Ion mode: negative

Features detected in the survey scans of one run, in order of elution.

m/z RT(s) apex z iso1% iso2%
187.892 556 9.1e0 - - -
112.985 557 1.0e1 - - -
344.871 558 1.6e1 - - -
340.870 558 7.1e0 - - -
154.946 558 5.1e0 - - -
186.935 558 4.1e0 - - -
447.675 558 3.0e0 - - -
145.899 560 1.7e1 - - -
342.859 560 1.2e1 - - -
103.920 560 4.3e0 - - -
302.790 561 1.2e1 - - -
248.940 561 1.2e1 - - -
184.897 561 1.0e1 - - -
271.862 562 5.1e0 - - -
146.940 563 1.6e1 - - -
246.943 563 9.1e0 - - -
256.819 563 8.8e0 - - -
262.822 565 1.3e1 - - -
260.824 566 1.1e1 - - -
258.829 566 8.1e0 - - -
310.773 568 7.1e0 - - -
307.775 568 6.2e0 - - -
118.933 569 9.1e0 - - -
429.809 570 1.5e1 - - -
214.829 570 6.0e0 - - -
144.928 571 1.0e1 - - -
250.948 572 1.3e1 - - -
176.861 575 7.1e0 - - -
345.871 575 4.1e0 - - -
218.985 575 4.1e0 - - -
118.928 576 1.0e1 - - -
148.903 577 1.3e1 - - -
340.868 577 9.1e0 - - -
319.750 577 6.1e0 - - -
248.942 579 1.3e1 - - -
190.939 579 4.4e0 - - -
104.930 579 4.1e0 - - -
188.886 580 1.3e1 - - -
101.928 580 7.1e0 - - -
301.790 581 4.5e0 - - -
